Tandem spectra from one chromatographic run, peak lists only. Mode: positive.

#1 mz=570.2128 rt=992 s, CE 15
masses = np.array([143.0835, 169.0647, 183.1189, 184.0747, 254.0470, 263.1837, 290.0179, 292.0248, 299.1164, 366.1520, 387.3004, 391.6526, 406.7228, 408.9733, 435.6652, 476.1400, 479.1348, 496.1497, 497.1651, 503.1658, 507.6910, 512.7314, 514.1681, 515.1639, 516.1807, 516.1909, 518.1931, 534.1945, 534.2063, 535.1990, 552.1915, 552.2009, 552.2173, 553.2009, 553.4097, 554.2067])
heights = np.array([25, 28, 26, 36, 26, 32, 25, 30, 35, 24, 37, 29, 26, 67, 31, 52, 31, 30, 32, 24, 31, 32, 41, 28, 82, 40, 25, 100, 32, 35, 44, 28, 27, 54, 28, 29])

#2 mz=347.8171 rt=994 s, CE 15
masses = np.array([100.8775, 113.9095, 127.0223, 136.0633, 137.0660, 140.9981, 144.8686, 145.0600, 156.8876, 177.9995, 203.8249, 204.8345, 205.0569, 205.8324, 206.8315, 213.8071, 213.8312, 215.9465, 219.8023, 222.8449, 224.8434, 231.8255, 248.8266, 249.8351, 255.8522, 256.8536, 258.8337, 266.8333, 267.8447, 268.8378, 284.8358, 284.8505, 292.8104, 301.7893, 307.8641, 330.8004])
heights = np.array([19, 9, 7, 51, 4, 4, 6, 4, 7, 5, 6, 100, 4, 9, 4, 5, 12, 13, 5, 9, 4, 5, 10, 4, 5, 6, 16, 29, 11, 4, 5, 8, 6, 7, 5, 4])

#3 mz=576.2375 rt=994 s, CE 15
masses = np.array([136.0576, 136.0620, 137.0681, 180.0111, 222.1470, 261.1242, 274.8141, 281.9950, 284.8418, 286.8160, 317.2249, 319.0446, 324.8301, 342.4099, 345.1518, 356.7800, 374.7870, 388.7931, 408.7392, 416.6960, 418.6969, 426.6996, 456.7402, 462.1512, 464.7951, 470.7130, 478.4128, 488.7695, 492.7436, 500.2331, 503.6710, 526.2004, 531.7038, 537.2870, 545.6023, 576.2328])
heights = np.array([11, 16, 6, 7, 25, 8, 7, 6, 9, 6, 6, 8, 7, 11, 6, 6, 12, 6, 6, 6, 6, 6, 8, 6, 7, 8, 14, 11, 6, 6, 6, 7, 7, 6, 6, 100])

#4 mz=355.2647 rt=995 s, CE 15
masses = np.array([118.0791, 129.0748, 136.0673, 145.0523, 146.0675, 157.0623, 159.1178, 174.1366, 175.8364, 187.1504, 189.8480, 191.8224, 196.8465, 204.8309, 225.8063, 229.1978, 233.8330, 234.8778, 236.8363, 239.1795, 246.2968, 249.8258, 258.0106, 265.8290, 271.8484, 277.8304, 278.8820, 280.3458, 293.0499, 293.8132, 293.9888, 295.8309, 297.8613, 311.8506, 338.2474, 348.3612])
heights = np.array([100, 35, 33, 35, 46, 29, 43, 40, 28, 55, 37, 37, 31, 32, 33, 43, 28, 66, 34, 27, 29, 72, 48, 42, 29, 40, 39, 33, 57, 48, 32, 37, 37, 31, 42, 32])

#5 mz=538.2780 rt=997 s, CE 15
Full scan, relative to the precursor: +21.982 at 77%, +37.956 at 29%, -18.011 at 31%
masses = np.array([147.9999, 148.0041, 154.9903, 156.8925, 159.1205, 176.0658, 231.0500, 274.8511, 301.1598, 359.2281, 365.8212, 366.7631, 391.7927, 393.8660, 394.7920, 396.2604, 397.2561, 413.2619, 434.2137, 450.1547, 467.8260, 477.7427, 480.6754, 484.2497, 485.2493, 486.2521, 486.5817, 492.6908, 502.2091, 502.2552, 502.2689, 503.2587, 519.2195, 520.2729, 538.2734, 538.2844])
heights = np.array([27, 100, 15, 18, 16, 16, 16, 22, 15, 19, 18, 16, 16, 17, 19, 21, 18, 66, 17, 17, 21, 17, 34, 68, 42, 17, 22, 20, 16, 96, 34, 31, 18, 16, 61, 22])

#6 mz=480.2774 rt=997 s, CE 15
masses = np.array([105.0697, 106.0737, 126.0221, 131.0852, 133.0707, 133.1019, 147.1157, 159.1105, 161.1322, 193.1089, 213.1334, 224.8250, 230.8629, 231.0467, 231.9928, 246.8101, 249.1683, 253.1974, 257.8177, 275.8375, 307.2347, 319.2403, 326.7986, 333.7234, 337.2545, 344.8366, 349.8539, 359.7876, 366.7689, 378.7737, 395.8882, 411.9197, 434.9785, 442.0429, 462.2639, 480.2751])
heights = np.array([46, 41, 56, 43, 36, 75, 86, 58, 98, 37, 45, 44, 32, 35, 36, 32, 32, 36, 39, 32, 37, 87, 32, 42, 100, 37, 32, 36, 81, 32, 32, 37, 37, 32, 56, 52])

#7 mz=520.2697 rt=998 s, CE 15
masses = np.array([125.0009, 130.0335, 136.0623, 160.9258, 184.0697, 184.0771, 254.8492, 297.8123, 304.2136, 323.1724, 326.9726, 332.7957, 339.8417, 340.8470, 343.9962, 354.8054, 360.2361, 362.4203, 383.7233, 388.7346, 388.7790, 394.7942, 395.2570, 396.2610, 404.8340, 409.8036, 411.7649, 426.7331, 429.5213, 439.6952, 444.4048, 459.7543, 484.2495, 486.2595, 503.2611, 520.2710])
heights = np.array([64, 43, 57, 40, 80, 57, 38, 43, 42, 46, 36, 39, 47, 58, 51, 54, 49, 36, 38, 44, 42, 40, 52, 38, 47, 67, 53, 46, 47, 35, 54, 57, 100, 68, 68, 43])

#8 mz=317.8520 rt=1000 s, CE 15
masses = np.array([103.0975, 114.8779, 116.9323, 127.8673, 127.8828, 135.1144, 136.9194, 145.8753, 154.9294, 155.0379, 160.0681, 171.1146, 172.8672, 172.8867, 174.0301, 174.8527, 175.8885, 188.8656, 196.8648, 198.9093, 199.8313, 199.8416, 199.8870, 207.1141, 208.0337, 210.1292, 212.8675, 216.8314, 216.8591, 221.0499, 232.0255, 245.8995, 245.9172, 263.1800, 265.8577, 286.7822])
heights = np.array([52, 40, 54, 38, 42, 29, 31, 42, 31, 38, 31, 71, 35, 71, 100, 54, 40, 65, 31, 43, 42, 40, 42, 58, 50, 48, 35, 48, 31, 56, 31, 31, 33, 56, 52, 50])

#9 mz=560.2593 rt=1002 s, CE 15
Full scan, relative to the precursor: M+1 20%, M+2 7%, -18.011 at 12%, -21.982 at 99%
masses = np.array([119.0357, 175.7992, 176.9195, 179.2000, 198.2010, 213.8327, 258.8302, 273.9090, 274.8073, 274.8981, 291.7963, 314.2755, 317.7864, 320.7544, 356.0699, 385.8973, 391.7150, 395.7350, 396.7268, 408.7272, 418.1990, 420.6984, 420.7784, 424.6614, 427.6693, 428.7266, 431.0083, 436.6985, 451.7283, 454.6992, 468.7048, 469.7627, 481.6915, 514.4648, 523.6713, 560.2609])
heights = np.array([2, 1, 2, 2, 2, 2, 2, 1, 1, 3, 1, 1, 1, 1, 2, 4, 2, 1, 1, 2, 1, 1, 2, 2, 1, 2, 1, 2, 1, 1, 1, 2, 2, 2, 2, 100])

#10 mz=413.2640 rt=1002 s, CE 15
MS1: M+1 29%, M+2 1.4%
masses = np.array([108.0901, 136.0640, 159.8962, 191.8664, 204.8331, 204.9120, 243.8922, 248.0862, 249.8302, 249.8377, 250.8307, 254.8408, 254.8540, 259.7592, 260.7641, 260.7719, 263.8186, 265.8074, 266.7803, 266.8072, 270.0063, 271.8840, 287.7901, 298.8201, 305.7632, 306.8578, 308.7965, 324.7953, 327.7910, 329.8179, 332.8275, 343.8178, 355.7957, 355.8064, 372.7702, 413.2656])
heights = np.array([16, 17, 16, 18, 31, 16, 16, 16, 22, 22, 28, 28, 15, 16, 27, 17, 16, 100, 16, 16, 16, 22, 17, 16, 38, 25, 37, 16, 16, 28, 18, 18, 65, 17, 17, 34])

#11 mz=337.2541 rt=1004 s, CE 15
masses = np.array([127.8862, 127.8902, 128.0614, 129.8682, 141.0036, 150.0133, 161.1319, 165.0692, 169.1017, 171.8429, 171.8572, 188.8413, 189.8509, 189.8699, 190.8685, 194.1098, 201.8069, 204.8321, 205.8430, 206.8331, 209.1313, 211.1343, 214.8589, 216.8507, 222.9206, 233.8389, 234.8426, 250.8344, 250.8401, 251.8520, 255.1968, 279.8311, 279.8629, 294.8663, 312.8887, 337.2560])
heights = np.array([29, 51, 46, 27, 27, 28, 49, 47, 32, 28, 51, 100, 51, 60, 67, 47, 26, 39, 42, 51, 27, 28, 30, 26, 35, 47, 29, 27, 54, 31, 54, 30, 49, 43, 36, 32])

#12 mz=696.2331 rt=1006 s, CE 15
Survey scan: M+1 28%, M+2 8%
masses = np.array([506.7500, 560.2498, 560.2646, 561.2587, 561.2684, 562.2566, 696.2404])
heights = np.array([3, 30, 100, 16, 23, 6, 4])

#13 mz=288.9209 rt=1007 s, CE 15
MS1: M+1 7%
masses = np.array([128.8710, 144.8677, 150.9144, 157.9112, 158.8654, 159.0269, 172.8592, 180.8579, 193.8712, 195.8593, 203.8467, 212.8687, 221.8464, 228.8030, 229.8937, 232.8243, 250.0557, 287.0379])
heights = np.array([77, 38, 100, 45, 48, 70, 60, 43, 50, 52, 65, 83, 43, 45, 40, 48, 83, 45])

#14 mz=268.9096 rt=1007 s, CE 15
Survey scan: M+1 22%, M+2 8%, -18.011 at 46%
masses = np.array([112.9014, 156.0901, 185.8527, 189.9002, 208.8996, 210.8806, 211.8782, 224.8336, 228.8956])
heights = np.array([44, 53, 100, 91, 50, 56, 94, 53, 68])

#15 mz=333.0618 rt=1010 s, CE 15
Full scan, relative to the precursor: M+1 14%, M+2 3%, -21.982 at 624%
masses = np.array([132.9060, 140.9123, 142.9316, 148.0626, 156.9117, 156.9218, 165.0749, 178.0792, 187.1114, 187.8333, 189.8480, 199.8348, 204.8378, 204.9177, 209.1305, 211.8305, 212.8472, 217.8431, 225.1639, 227.1647, 228.8725, 233.8557, 234.0798, 240.8713, 246.8877, 249.8333, 256.8432, 261.1666, 264.8535, 268.8657, 272.8549, 286.7256, 307.0898, 311.7809, 318.8564, 319.2414])
heights = np.array([37, 37, 60, 35, 45, 39, 54, 39, 73, 56, 48, 43, 100, 37, 30, 37, 80, 43, 37, 60, 39, 48, 41, 35, 71, 43, 47, 34, 32, 35, 35, 37, 63, 47, 32, 37])

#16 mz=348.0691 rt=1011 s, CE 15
masses = np.array([108.8495, 117.9351, 136.0608, 136.0687, 136.0840, 144.8702, 156.8876, 156.8927, 167.8241, 170.8252, 200.8228, 204.8336, 205.8332, 205.8390, 206.1182, 210.8392, 218.8391, 219.0453, 220.8284, 222.8417, 222.8490, 228.9767, 235.2526, 248.8274, 249.8373, 251.8251, 265.7997, 266.8329, 266.8408, 267.8453, 273.8295, 288.8464, 309.7997, 321.1011, 333.0828, 335.6845])
heights = np.array([8, 7, 17, 6, 5, 4, 9, 12, 4, 7, 6, 100, 13, 6, 7, 5, 4, 5, 5, 6, 5, 8, 4, 13, 26, 6, 8, 24, 4, 10, 5, 4, 6, 8, 6, 7])

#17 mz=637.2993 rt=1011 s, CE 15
masses = np.array([233.0910, 267.1161, 321.0911, 321.7978, 350.7830, 357.7900, 383.8349, 391.0003, 392.0612, 446.3077, 450.2015, 474.1856, 483.0934, 488.1986, 488.6820, 495.7162, 496.2380, 509.6627, 510.8094, 519.5979, 526.1310, 537.6714, 541.2502, 546.1896, 555.1824, 573.6937, 575.1932, 576.1639, 576.1942, 590.1765, 591.1956, 592.1838, 592.4343, 604.0266, 622.6949, 623.1245])
heights = np.array([43, 43, 100, 52, 72, 44, 56, 41, 41, 44, 54, 57, 69, 80, 91, 46, 59, 41, 52, 48, 41, 80, 67, 43, 89, 57, 54, 100, 43, 39, 39, 37, 44, 39, 52, 59])

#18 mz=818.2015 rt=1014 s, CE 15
masses = np.array([221.7599, 288.1499, 311.0744, 336.8154, 379.0416, 411.6528, 413.0947, 448.7593, 461.9169, 469.9356, 502.5771, 505.6580, 521.8423, 565.8700, 570.3390, 603.7571, 619.7449, 630.6294, 639.1238, 644.3863, 646.6349, 647.5859, 654.5397, 665.6419, 667.1343, 673.8955, 686.6060, 697.0957, 745.3705, 751.4048, 753.5797, 771.9643, 774.6386, 794.9844, 802.5944, 810.2718])
heights = np.array([41, 39, 39, 46, 41, 51, 37, 39, 36, 37, 71, 58, 53, 100, 47, 39, 68, 53, 78, 44, 46, 37, 51, 37, 68, 85, 81, 39, 56, 39, 41, 39, 39, 39, 53, 44])

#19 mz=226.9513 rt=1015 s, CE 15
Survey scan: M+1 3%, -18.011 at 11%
masses = np.array([111.8999, 149.9082, 165.0750])
heights = np.array([68, 68, 100])

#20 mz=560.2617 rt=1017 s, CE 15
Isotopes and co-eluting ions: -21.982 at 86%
masses = np.array([136.0614, 221.9942, 248.9925, 271.1834, 302.8268, 306.8057, 312.2642, 314.9031, 337.1599, 340.8053, 354.7518, 362.7785, 362.8284, 371.2347, 379.7216, 379.7949, 390.7589, 393.4383, 395.6913, 397.6919, 412.7076, 432.7708, 447.7239, 470.0452, 470.6894, 481.4599, 493.1559, 498.6891, 505.9622, 518.1136, 524.2446, 538.3872, 539.1687, 542.2475, 543.2512, 560.2596])
heights = np.array([5, 2, 2, 2, 1, 2, 2, 1, 2, 2, 1, 1, 1, 3, 3, 2, 1, 1, 2, 2, 2, 1, 1, 2, 3, 1, 1, 2, 1, 3, 3, 2, 2, 2, 3, 100])

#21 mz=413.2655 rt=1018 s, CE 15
masses = np.array([137.0235, 139.0331, 140.0697, 162.0581, 174.9015, 181.0097, 188.8345, 199.0603, 200.8835, 201.2135, 202.9359, 203.9434, 204.8313, 204.8368, 228.9747, 233.0107, 252.8629, 254.8291, 265.7997, 266.8090, 267.8058, 267.8150, 267.8275, 276.8185, 278.7672, 283.7896, 283.8192, 288.7684, 297.0998, 301.0046, 308.8603, 311.8033, 329.8267, 332.2344, 357.8070, 396.2524])
heights = np.array([46, 63, 52, 74, 50, 52, 48, 46, 50, 70, 85, 52, 61, 75, 76, 52, 57, 65, 63, 72, 65, 94, 74, 48, 67, 98, 98, 46, 61, 65, 72, 46, 100, 54, 59, 61])

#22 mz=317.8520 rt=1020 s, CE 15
masses = np.array([111.8949, 116.9339, 124.9918, 128.8624, 129.8802, 157.0418, 172.1237, 180.8944, 194.2279, 196.9843, 198.8234, 198.8830, 209.8565, 215.8461, 218.8343, 218.8685, 221.8358, 234.8593, 238.8383, 247.8157, 259.8183, 277.1894])
heights = np.array([49, 38, 100, 82, 59, 41, 95, 49, 38, 56, 49, 36, 43, 36, 54, 36, 38, 46, 36, 44, 51, 64])

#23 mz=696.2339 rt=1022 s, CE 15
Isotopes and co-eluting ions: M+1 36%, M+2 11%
masses = np.array([560.2626, 560.7380, 561.2556, 561.2756, 562.2571, 563.2614, 696.2341])
heights = np.array([100, 4, 11, 13, 17, 4, 7])

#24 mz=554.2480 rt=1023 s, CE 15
masses = np.array([165.0213, 264.8812, 270.8004, 274.7664, 280.9129, 292.8977, 303.7811, 330.1100, 349.7476, 351.8063, 370.7844, 376.1110, 381.7840, 382.7908, 394.7009, 400.1585, 403.8061, 408.1277, 424.7485, 428.7293, 435.7542, 438.6920, 440.0801, 444.8814, 472.1830, 486.2110, 491.2065, 493.7333, 500.2132, 501.2242, 518.2203, 519.4337, 521.2234, 536.2352, 537.2363, 554.2460])
heights = np.array([9, 12, 10, 9, 14, 15, 11, 9, 20, 8, 8, 12, 15, 9, 8, 18, 15, 9, 11, 12, 12, 13, 10, 17, 13, 9, 10, 9, 40, 13, 47, 18, 9, 50, 31, 100])

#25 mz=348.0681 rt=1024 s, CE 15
masses = np.array([119.0352, 127.8700, 127.8871, 128.0589, 132.9046, 136.0622, 137.0668, 144.8680, 152.9159, 156.8908, 204.8341, 205.8332, 205.8389, 206.8280, 209.8728, 210.8708, 220.8268, 221.0775, 222.8471, 223.8485, 240.1548, 240.8319, 249.8388, 256.8543, 258.8266, 266.8326, 268.8290, 284.8612, 288.8551, 293.8171, 300.8333, 309.7997, 310.0151, 310.7930, 324.7466, 330.8627])
heights = np.array([6, 5, 4, 5, 7, 82, 8, 6, 7, 7, 100, 10, 8, 4, 5, 5, 6, 5, 11, 4, 9, 6, 4, 17, 6, 12, 8, 4, 4, 7, 4, 6, 5, 5, 6, 5])

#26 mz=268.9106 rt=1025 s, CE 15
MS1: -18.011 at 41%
masses = np.array([132.9065, 152.9307, 170.8675, 171.8580, 188.8356, 192.8697, 229.8920, 232.8606, 233.9359, 246.0222])
heights = np.array([44, 37, 44, 65, 35, 42, 37, 100, 74, 79])

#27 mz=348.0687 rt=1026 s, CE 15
masses = np.array([127.8635, 133.9010, 136.0612, 137.0626, 144.8688, 167.8286, 171.8660, 174.9047, 188.8405, 197.7981, 200.8462, 203.8444, 204.8334, 206.8273, 207.2332, 211.8602, 219.1536, 222.8383, 222.8485, 247.0298, 247.8349, 249.8358, 251.8387, 254.8477, 257.8087, 259.8333, 264.8351, 265.8353, 266.8344, 270.8560, 271.7765, 279.0797, 296.3174, 303.8583, 330.9258, 331.7971])
heights = np.array([8, 7, 55, 9, 7, 9, 8, 7, 8, 7, 9, 9, 100, 5, 7, 9, 6, 6, 33, 7, 7, 10, 6, 7, 6, 9, 6, 7, 35, 9, 7, 6, 10, 9, 6, 7])

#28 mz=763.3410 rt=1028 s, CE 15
masses = np.array([243.2051, 264.1519, 346.8085, 359.7841, 360.0756, 424.8911, 440.2932, 453.7232, 474.1321, 494.6625, 516.7476, 541.7061, 560.2515, 560.2621, 564.6303, 578.2414, 586.6342, 589.6813, 616.7117, 629.2482, 629.6329, 631.6736, 636.6423, 651.6747, 672.6055, 677.3126, 696.2305, 696.6511, 697.2259, 710.6596, 716.2295, 741.0580, 745.1259, 745.7167, 746.5410, 754.7056])
heights = np.array([34, 46, 22, 47, 19, 46, 38, 40, 20, 18, 26, 19, 71, 100, 19, 24, 26, 25, 20, 50, 31, 24, 19, 24, 28, 22, 22, 37, 20, 22, 19, 22, 30, 24, 34, 20])

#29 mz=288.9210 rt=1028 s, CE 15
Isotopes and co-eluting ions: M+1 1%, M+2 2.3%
masses = np.array([112.8807, 112.9208, 124.9012, 128.8739, 132.9094, 144.8652, 146.9060, 152.9023, 158.9028, 179.0771, 190.8735, 201.8744, 209.8667, 209.8737, 211.8789, 228.8872, 229.8751, 231.8481, 252.8984])
heights = np.array([27, 28, 41, 43, 38, 28, 24, 35, 28, 29, 34, 22, 15, 77, 100, 38, 74, 24, 22])

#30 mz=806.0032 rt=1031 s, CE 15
masses = np.array([104.1085, 120.0824, 200.8497, 235.7412, 388.1805, 404.0825, 444.7378, 461.0867, 468.6617, 486.2015, 501.7264, 503.3283, 518.7515, 521.8232, 560.0513, 560.2532, 602.2464, 613.1730, 616.6644, 633.7968, 648.7153, 650.6462, 674.6207, 675.5837, 692.1022, 693.1346, 711.0305, 711.6027, 713.9951, 716.1150, 716.1915, 716.5803, 743.6160, 744.0488, 763.6381, 769.1005])
heights = np.array([32, 35, 57, 32, 51, 41, 34, 44, 69, 38, 32, 41, 46, 34, 37, 44, 34, 32, 49, 49, 35, 40, 38, 40, 34, 37, 46, 41, 44, 35, 40, 38, 37, 100, 34, 40])

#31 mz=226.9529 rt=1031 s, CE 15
masses = np.array([149.9065, 155.0894, 156.8954])
heights = np.array([42, 100, 81])

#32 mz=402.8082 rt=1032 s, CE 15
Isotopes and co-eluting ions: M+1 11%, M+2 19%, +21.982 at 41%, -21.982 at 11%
masses = np.array([129.0649, 140.9130, 188.8645, 192.9858, 198.8069, 212.8273, 214.9175, 218.8765, 226.0674, 239.8273, 244.8675, 248.8059, 264.8080, 264.8988, 267.8024, 270.8017, 270.8527, 282.8121, 282.8764, 285.8344, 294.8085, 294.8537, 298.8127, 300.8191, 303.0793, 311.7898, 312.0079, 315.8214, 318.9139, 320.7617, 321.7580, 326.7945, 333.7773, 340.7933, 360.1284, 388.9868])
heights = np.array([31, 66, 48, 34, 55, 29, 71, 31, 38, 28, 72, 40, 38, 28, 40, 100, 45, 31, 50, 43, 62, 43, 28, 28, 62, 34, 38, 33, 48, 81, 28, 38, 28, 28, 47, 38])

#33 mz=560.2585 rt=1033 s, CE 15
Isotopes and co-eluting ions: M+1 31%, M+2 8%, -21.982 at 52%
masses = np.array([114.0824, 134.0256, 136.0643, 136.0698, 160.9481, 167.0832, 195.7823, 210.9057, 260.9123, 284.9644, 330.0604, 334.0319, 336.7525, 340.2325, 342.9451, 353.8468, 372.7575, 379.2073, 379.7903, 380.7155, 385.7555, 399.8159, 411.7007, 417.7104, 423.7206, 426.8333, 427.7383, 429.9676, 432.7929, 458.7040, 463.0417, 532.1701, 542.2484, 543.2575, 546.2332, 560.2579])
heights = np.array([2, 4, 2, 2, 2, 2, 2, 2, 3, 3, 2, 2, 2, 2, 2, 2, 2, 2, 2, 3, 2, 4, 2, 2, 3, 2, 2, 2, 2, 4, 6, 2, 2, 3, 2, 100])

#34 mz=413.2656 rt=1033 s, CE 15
masses = np.array([144.9313, 188.8352, 193.9411, 202.0735, 204.8337, 210.8741, 234.0665, 246.7765, 247.7634, 252.2430, 257.8220, 258.0957, 260.7641, 265.2441, 265.8020, 271.7690, 273.8640, 287.7826, 287.8049, 297.8537, 301.1339, 305.7699, 311.8032, 311.8417, 324.7829, 327.8136, 338.7588, 340.7933, 350.7661, 353.7605, 354.7568, 355.8062, 367.8285, 396.8248, 398.0511, 413.2682])
heights = np.array([29, 41, 26, 23, 56, 49, 43, 29, 31, 28, 45, 33, 47, 33, 51, 31, 26, 26, 37, 25, 86, 29, 23, 32, 26, 43, 24, 24, 27, 25, 25, 100, 25, 24, 25, 34])

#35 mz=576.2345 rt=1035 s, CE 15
masses = np.array([136.0604, 169.1021, 251.8098, 258.8513, 285.1993, 290.8325, 293.8343, 320.7495, 337.4004, 338.8030, 342.7892, 355.8063, 357.8944, 369.8661, 371.8354, 393.8069, 403.9658, 404.7242, 418.8713, 425.7010, 439.8282, 445.7327, 458.7005, 463.7686, 464.9498, 466.7243, 468.6728, 470.8317, 484.1145, 494.7691, 508.0950, 510.1709, 512.7236, 561.0194, 568.8264, 576.2341])
heights = np.array([10, 8, 4, 5, 6, 4, 4, 4, 4, 7, 7, 5, 4, 4, 4, 5, 4, 4, 4, 4, 4, 4, 6, 5, 4, 7, 5, 5, 7, 5, 4, 4, 5, 4, 7, 100])

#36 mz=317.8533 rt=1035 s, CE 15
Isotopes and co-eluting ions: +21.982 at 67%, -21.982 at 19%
masses = np.array([111.9056, 134.8905, 143.0884, 171.8600, 174.8914, 186.8993, 188.8585, 188.8656, 190.8823, 197.8168, 206.8188, 214.8695, 216.8281, 216.8349, 227.0432, 227.8488, 247.0701, 249.8251, 250.0213, 256.8827, 258.0958, 262.8647, 270.8174, 276.3222, 278.8293, 286.7881, 301.9261])
heights = np.array([61, 61, 54, 57, 61, 79, 99, 65, 93, 82, 61, 54, 68, 68, 54, 89, 82, 79, 96, 82, 64, 71, 54, 64, 100, 57, 61])

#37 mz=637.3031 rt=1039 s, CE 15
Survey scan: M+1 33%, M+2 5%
masses = np.array([144.0683, 191.0938, 232.2811, 330.0829, 363.8282, 364.9543, 378.0276, 385.7900, 389.6912, 407.7772, 419.0241, 444.7649, 470.2569, 470.2732, 475.1089, 483.8382, 488.1655, 499.6913, 502.1011, 505.2958, 525.7420, 526.7118, 526.7869, 532.7380, 537.6502, 541.2226, 555.1658, 574.1854, 574.9491, 591.1786, 592.1894, 594.1962, 594.2066, 595.1879, 603.6173, 606.9089])
heights = np.array([31, 31, 100, 42, 28, 31, 27, 30, 32, 38, 28, 45, 32, 53, 43, 49, 27, 45, 46, 35, 61, 27, 27, 32, 47, 35, 27, 70, 28, 89, 31, 28, 40, 49, 42, 27])

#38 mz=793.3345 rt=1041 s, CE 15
masses = np.array([114.9096, 115.0902, 199.1130, 360.8220, 416.1923, 472.4976, 492.2395, 512.6860, 522.6420, 551.6380, 553.6723, 570.6581, 570.7031, 589.7178, 608.6447, 610.6234, 620.6154, 620.7051, 624.5263, 632.0468, 640.6683, 650.3033, 655.2952, 659.5641, 680.0291, 683.1846, 697.3408, 698.8918, 709.5808, 713.1221, 718.4282, 725.0524, 727.1097, 731.7342, 777.5484, 778.6781])
heights = np.array([65, 40, 51, 65, 60, 53, 53, 74, 56, 40, 47, 40, 40, 77, 49, 42, 56, 53, 47, 79, 56, 63, 63, 100, 67, 98, 63, 60, 49, 47, 56, 58, 47, 60, 49, 49])

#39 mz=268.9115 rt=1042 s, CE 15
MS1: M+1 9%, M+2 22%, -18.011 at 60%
masses = np.array([138.9123, 139.8745, 144.0906, 148.9104, 154.1834, 169.9801, 185.8588, 188.8572, 209.8695, 212.1266])
heights = np.array([33, 36, 47, 60, 84, 64, 100, 31, 44, 49])

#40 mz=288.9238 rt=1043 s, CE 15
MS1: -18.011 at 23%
masses = np.array([123.0581, 128.8716, 140.9135, 145.1042, 172.8573, 186.8472, 199.1458, 201.8826, 205.8912, 206.9006, 210.8699, 210.8775, 212.8694, 216.9405, 229.8711, 230.8859, 232.8218, 234.8730, 250.8758])
heights = np.array([69, 36, 67, 47, 31, 31, 53, 44, 36, 73, 33, 44, 100, 56, 76, 36, 71, 51, 53])

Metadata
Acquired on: Waters SYNAPT G2-S
